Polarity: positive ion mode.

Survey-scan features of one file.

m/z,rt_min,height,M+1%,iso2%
145.959,13.67,2.3e1,-,-
447.254,13.68,3.9e1,-,-
141.988,13.68,3.3e1,-,-
465.270,13.69,4.6e1,-,-
337.281,13.69,3.3e1,-,-
142.994,13.69,1.7e1,-,-
270.104,13.71,1.8e1,-,-
182.974,13.72,3.8e1,-,-
539.204,13.72,2.7e1,-,-
101.509,13.72,1.3e1,-,-
186.989,13.73,3.6e1,-,-
223.995,13.73,2.4e1,-,-
790.596,13.73,1.2e1,-,-
241.890,13.74,2.5e1,-,-
284.918,13.74,2.0e1,-,-
125.969,13.76,1.1e1,-,-
271.099,13.76,1.1e1,-,-
110.019,13.77,2.5e1,-,-
138.979,13.77,1.5e1,-,-
399.306,13.77,1.5e1,-,-
158.006,13.78,1.0e1,-,-
487.361,13.78,1.0e1,-,-
178.999,13.78,9.1e0,-,-
113.017,13.80,3.8e1,-,-
182.969,13.80,3.3e1,-,-
165.991,13.80,1.6e1,-,-
746.570,13.82,1.4e1,-,-
156.995,13.83,1.0e1,-,-
243.891,13.83,3.9e1,-,-
128.954,13.83,1.0e1,-,-
422.398,13.83,9.1e0,-,-
137.964,13.84,1.1e1,-,-
337.274,13.85,1.9e1,-,-
241.894,13.87,1.9e1,-,-
101.071,13.88,1.9e1,-,-
707.507,13.88,1.1e1,-,-
101.509,13.89,1.3e1,-,-
385.300,13.89,1.1e1,-,-
186.984,13.91,3.0e1,-,-
142.992,13.91,1.9e1,-,-
114.017,13.91,1.2e1,-,-
141.000,13.92,3.9e1,-,-
564.545,13.92,1.1e1,-,-
141.964,13.93,2.2e1,-,-
223.988,13.93,2.1e1,-,-
117.965,13.93,1.9e1,-,-
178.998,13.93,1.2e1,-,-
243.895,13.94,4.3e1,-,-
284.913,13.94,1.8e1,-,-
101.013,13.94,1.1e1,-,-
337.280,13.95,1.2e1,-,-
113.018,13.96,3.3e1,-,-
571.480,13.96,2.4e1,-,-
438.372,13.97,1.1e1,-,-
243.892,13.98,3.7e1,-,-
186.982,13.99,3.4e1,-,-
658.515,14.00,1.2e1,-,-
142.994,14.00,2.0e1,-,-
117.962,14.01,1.7e1,-,-
795.537,14.02,1.5e1,-,-
284.918,14.04,2.3e1,-,-
113.971,14.04,1.4e1,-,-
839.491,14.04,1.0e1,-,-
156.994,14.05,1.3e1,-,-
223.991,14.05,2.5e1,-,-
243.890,14.06,4.8e1,-,-
482.410,14.06,1.4e1,-,-
570.467,14.06,1.3e1,-,-
182.969,14.07,4.1e1,-,-
158.965,14.08,1.9e1,-,-
138.982,14.08,1.1e1,-,-
113.966,14.09,1.7e1,-,-
101.070,14.09,1.7e1,-,-
743.496,14.09,1.2e1,-,-
140.999,14.10,4.4e1,-,-
137.967,14.10,1.1e1,-,-
526.435,14.10,1.0e1,-,-
496.425,14.10,1.0e1,-,-
452.406,14.10,9.1e0,-,-
110.021,14.11,2.4e1,-,-
795.558,14.11,1.0e1,-,-
417.247,14.12,1.3e1,-,-
113.970,14.13,1.8e1,-,-
352.322,14.14,1.3e1,-,-
114.016,14.14,1.1e1,-,-
241.896,14.15,1.7e1,-,-
702.545,14.15,1.3e1,-,-
256.926,14.15,1.1e1,-,-
101.074,14.16,1.9e1,-,-
443.354,14.16,1.2e1,-,-
335.161,14.17,3.1e1,-,-
572.481,14.18,1.3e1,-,-
125.974,14.19,1.3e1,-,-
165.995,14.20,2.1e1,-,-
702.533,14.20,1.0e1,-,-
580.594,14.20,9.1e0,-,-
452.412,14.21,1.3e1,-,-
142.996,14.22,2.5e1,-,-
313.907,14.22,1.1e1,-,-
284.913,14.22,1.7e1,-,-
570.472,14.22,1.6e1,-,-
531.407,14.23,3.3e1,-,-
711.470,14.23,2.1e1,-,-
138.979,14.23,1.4e1,-,-
141.988,14.24,3.9e1,-,-
549.419,14.24,1.8e1,-,-
337.283,14.24,1.5e1,-,-
138.982,14.24,1.1e1,-,-
531.414,14.27,3.1e1,-,-
182.193,14.27,1.2e1,-,-
620.632,14.27,1.2e1,-,-
617.418,14.28,1.5e1,-,-
256.920,14.28,1.4e1,-,-
156.990,14.28,1.1e1,-,-
137.966,14.28,1.1e1,-,-
243.888,14.29,4.4e1,-,-
142.992,14.29,2.2e1,-,-
615.406,14.29,1.2e1,-,-
600.425,14.30,1.3e1,-,-
570.454,14.30,1.1e1,-,-
113.967,14.31,1.4e1,-,-
452.424,14.31,1.2e1,-,-
182.968,14.32,4.4e1,-,-
599.417,14.32,1.7e1,-,-
186.982,14.33,3.4e1,-,-
271.096,14.33,1.9e1,-,-
466.439,14.34,1.6e1,-,-
282.918,14.34,1.3e1,-,-
137.970,14.34,1.2e1,-,-
602.570,14.34,1.0e1,-,-
156.996,14.35,1.2e1,-,-
399.315,14.35,9.3e0,-,-
505.259,14.36,3.7e1,-,-
284.914,14.36,2.6e1,-,-
630.616,14.36,9.9e0,-,-
594.604,14.38,1.0e1,-,-
448.260,14.38,3.4e1,-,-
568.604,14.38,1.1e1,-,-
380.340,14.38,1.0e1,-,-
284.920,14.40,1.8e1,-,-
588.563,14.40,1.2e1,-,-
602.570,14.40,1.0e1,-,-
450.322,14.40,1.0e1,-,-
223.994,14.41,2.4e1,-,-
165.992,14.41,1.9e1,-,-
492.461,14.41,1.2e1,-,-
604.584,14.41,1.1e1,-,-
590.565,14.41,1.0e1,-,-
540.209,14.42,1.6e1,-,-
443.340,14.42,1.2e1,-,-
482.486,14.42,1.1e1,-,-
145.961,14.43,2.5e1,-,-
156.996,14.43,1.0e1,-,-
536.210,14.44,9.1e0,-,-
606.602,14.44,9.1e0,-,-
270.105,14.45,3.8e1,-,-
182.196,14.45,1.3e1,-,-
658.494,14.45,1.2e1,-,-
539.196,14.46,4.7e1,-,-
290.614,14.46,1.7e1,-,-
510.509,14.46,1.1e1,-,-
115.969,14.47,3.6e1,-,-
443.331,14.47,1.3e1,-,-
592.595,14.47,1.1e1,-,-
291.613,14.47,1.0e1,-,-
158.969,14.48,1.6e1,-,-
537.189,14.48,1.3e1,-,-
113.970,14.48,1.3e1,-,-
408.379,14.48,9.1e0,-,-
578.563,14.49,1.4e1,-,-
580.598,14.49,1.0e1,-,-
571.488,14.49,2.0e1,-,-
165.991,14.49,1.6e1,-,-
467.280,14.49,1.4e1,-,-
142.995,14.50,2.2e1,-,-
466.445,14.50,2.0e1,-,-
291.609,14.50,1.1e1,-,-
604.573,14.50,1.0e1,-,-
101.509,14.51,1.4e1,-,-
520.487,14.51,9.1e0,-,-
312.267,14.52,1.3e1,-,-
100.962,14.53,1.0e1,-,-
100.015,14.54,1.5e1,-,-
634.633,14.54,1.3e1,-,-
648.657,14.54,1.2e1,-,-
608.620,14.54,1.0e1,-,-
595.609,14.54,1.0e1,-,-
492.473,14.55,1.1e1,-,-
186.986,14.56,3.7e1,-,-
290.617,14.56,1.9e1,-,-
270.605,14.56,1.6e1,-,-
639.140,14.56,1.4e1,-,-
578.588,14.56,1.2e1,-,-
286.912,14.56,1.2e1,-,-
546.493,14.56,1.0e1,-,-
223.995,14.57,2.5e1,-,-
245.888,14.57,2.3e1,-,-
965.544,14.57,1.1e1,-,-
590.573,14.57,1.0e1,-,-
154.973,14.57,9.4e0,-,-
113.966,14.58,1.2e1,-,-
532.503,14.58,1.1e1,-,-
483.279,14.59,2.9e1,-,-
110.017,14.59,1.9e1,-,-
542.200,14.59,1.7e1,-,-
183.969,14.59,1.5e1,-,-
576.543,14.59,1.0e1,-,-
271.103,14.60,2.7e1,-,-
571.471,14.60,1.9e1,-,-
480.459,14.60,1.4e1,-,-
290.613,14.61,3.3e1,21,-
554.579,14.61,1.0e1,-,-
241.888,14.62,2.5e1,-,-
504.453,14.62,1.3e1,-,-
284.918,14.63,2.5e1,-,-
543.209,14.63,1.5e1,-,-
604.592,14.63,1.5e1,-,-
620.631,14.63,1.3e1,-,-
646.636,14.63,9.1e0,-,-
484.494,14.64,1.0e1,-,-
638.673,14.64,9.1e0,-,-
141.988,14.65,4.4e1,-,-
641.127,14.65,1.6e1,-,-
607.602,14.65,9.1e0,-,-
141.962,14.66,1.4e1,-,-
101.510,14.66,1.1e1,-,-
659.331,14.66,1.1e1,-,-
449.263,14.67,2.3e1,-,-
138.987,14.67,1.7e1,-,-
562.549,14.67,1.2e1,-,-
271.102,14.68,3.4e1,29,-
241.892,14.68,2.0e1,-,-
101.012,14.68,1.5e1,-,-
244.889,14.68,1.4e1,-,-
568.597,14.68,1.3e1,-,-
270.598,14.69,2.1e1,-,-
584.502,14.69,1.5e1,-,-
576.557,14.69,1.5e1,-,-
223.992,14.70,2.5e1,-,-
158.975,14.70,1.9e1,-,-
632.617,14.70,1.5e1,-,-
676.684,14.70,1.3e1,-,-
380.342,14.70,1.3e1,-,-
291.614,14.70,1.3e1,-,-
512.230,14.70,9.1e0,-,-
965.553,14.71,2.1e1,-,-
520.490,14.71,1.9e1,-,-
158.968,14.71,1.8e1,-,-
562.537,14.71,1.6e1,-,-
685.124,14.71,1.4e1,-,-
537.212,14.71,1.4e1,-,-
560.522,14.71,1.0e1,-,-
483.282,14.71,3.6e1,-,-
576.543,14.71,1.5e1,-,-
271.098,14.72,3.9e1,-,-
467.277,14.72,2.7e1,-,-
137.966,14.72,1.2e1,-,-
313.278,14.73,4.5e1,-,-
312.265,14.73,2.1e1,-,-
580.593,14.73,1.8e1,-,-
687.139,14.73,1.3e1,-,-
1023.460,14.73,1.0e1,-,-
540.193,14.74,3.4e1,-,-
578.206,14.74,2.2e1,-,-
291.606,14.74,1.2e1,-,-
245.890,14.75,2.8e1,-,-
640.125,14.75,1.5e1,-,-
562.554,14.75,1.4e1,-,-
483.283,14.76,3.3e1,30,-
115.971,14.76,2.2e1,-,-
520.497,14.76,1.6e1,-,-
532.494,14.76,1.3e1,-,-
182.968,14.76,3.8e1,-,-
536.526,14.76,2.0e1,-,-
526.540,14.76,1.5e1,-,-
550.538,14.76,1.4e1,-,-
536.199,14.76,1.2e1,-,-
650.655,14.76,1.0e1,-,-
541.201,14.77,4.8e1,38,-
639.123,14.78,2.1e1,-,-
291.612,14.78,1.4e1,-,-
540.559,14.78,1.3e1,-,-
270.601,14.79,1.9e1,-,-
606.605,14.79,1.7e1,-,-
433.238,14.79,1.6e1,-,-
575.537,14.79,1.0e1,-,-
506.264,14.80,2.8e1,-,-
641.126,14.80,1.3e1,-,-
524.528,14.81,1.9e1,-,-
578.195,14.81,1.7e1,-,-
512.521,14.81,1.3e1,-,-
572.500,14.81,1.1e1,-,-
551.544,14.81,1.0e1,-,-
602.571,14.82,1.2e1,-,-
571.475,14.82,2.3e1,-,-
576.557,14.82,2.1e1,-,-
538.547,14.82,2.1e1,-,-
496.488,14.82,1.7e1,-,-
314.273,14.82,1.5e1,-,-
546.505,14.82,1.4e1,-,-
590.555,14.82,1.3e1,-,-
504.449,14.82,1.2e1,-,-
271.102,14.83,3.1e1,-,-
685.124,14.83,1.8e1,39,-
607.611,14.83,1.4e1,-,-
604.605,14.83,1.2e1,-,-
137.966,14.83,9.8e0,-,-
290.615,14.84,2.2e1,-,-
608.616,14.84,2.0e1,-,-
609.621,14.84,1.3e1,-,-
506.477,14.87,1.7e1,-,-
624.639,14.87,1.6e1,-,-
101.508,14.87,1.5e1,-,-
282.287,14.87,3.6e1,-,-
554.580,14.87,1.8e1,-,-
535.506,14.87,1.1e1,-,-
636.670,14.87,9.8e0,-,-
603.579,14.87,9.7e0,-,-
144.985,14.88,2.7e1,-,-
592.591,14.88,2.2e1,-,-
538.536,14.88,1.7e1,-,-
546.517,14.88,1.6e1,-,-
660.643,14.88,1.5e1,-,-
357.275,14.88,9.1e0,-,-
245.883,14.89,3.2e1,-,-
507.280,14.89,2.7e1,-,-
498.507,14.89,1.9e1,-,-
662.684,14.89,1.6e1,-,-
466.442,14.89,1.5e1,-,-
114.017,14.89,1.5e1,-,-
616.593,14.89,1.1e1,-,-
618.603,14.90,1.8e1,-,-
634.639,14.90,1.6e1,-,-
154.973,14.90,1.0e1,-,-
258.915,14.90,1.0e1,-,-
101.969,14.91,9.4e0,-,-
245.891,14.92,3.2e1,-,-
482.475,14.92,2.5e1,-,-
646.634,14.92,2.2e1,-,-
550.538,14.92,2.2e1,-,-
624.649,14.92,1.8e1,-,-
588.539,14.92,1.4e1,-,-
647.628,14.92,1.1e1,-,-
676.671,14.93,1.6e1,-,-
506.264,14.93,1.5e1,-,-
578.574,14.93,2.3e1,-,-
512.514,14.93,1.8e1,-,-
648.633,14.93,1.5e1,-,-
338.347,14.93,1.4e1,-,-
165.995,14.94,3.5e1,-,-
534.507,14.94,1.8e1,-,-
117.960,14.95,1.7e1,-,-
617.577,14.95,1.1e1,-,-
568.581,14.96,2.4e1,-,-
158.970,14.96,2.2e1,-,-
635.634,14.96,1.5e1,-,-
556.580,14.96,1.1e1,-,-
628.588,14.96,1.0e1,-,-
284.917,14.97,4.1e1,-,-
302.980,14.97,1.6e1,-,-
619.608,14.97,1.4e1,-,-
664.678,14.97,1.2e1,-,-
156.998,14.97,1.1e1,-,-
494.815,14.98,2.4e1,-,-
554.569,14.98,2.2e1,-,-
560.516,14.98,2.2e1,-,-
687.136,14.98,1.1e1,-,-
117.965,14.98,1.9e1,-,-
244.895,14.98,1.8e1,-,-
648.659,14.98,1.8e1,-,-
492.469,14.98,1.7e1,-,-
137.966,14.98,1.6e1,-,-
466.437,14.98,1.6e1,-,-
609.633,14.98,1.2e1,-,-
656.622,14.99,1.2e1,-,-
125.977,14.99,1.1e1,-,-
539.541,14.99,1.0e1,-,-
541.198,15.00,3.5e1,31,-
156.992,15.00,2.1e1,-,-
466.278,15.00,2.0e1,-,-
467.282,15.00,1.7e1,-,-
560.531,15.00,1.7e1,-,-
337.173,15.00,1.6e1,-,-
103.959,15.00,1.0e1,-,-
522.513,15.01,2.6e1,-,-
113.968,15.01,2.3e1,-,-
582.602,15.01,1.9e1,-,-
565.563,15.01,1.5e1,-,-
583.613,15.01,1.3e1,-,-
633.626,15.01,1.1e1,-,-
566.572,15.02,3.2e1,-,-
594.602,15.02,2.4e1,-,-
636.649,15.03,2.5e1,-,-
525.520,15.03,1.6e1,-,-
470.486,15.03,1.4e1,-,-
408.372,15.03,9.1e0,-,-
672.647,15.04,1.8e1,-,-
621.628,15.04,1.6e1,-,-
101.969,15.04,9.3e0,-,-
241.892,15.04,2.6e1,-,-
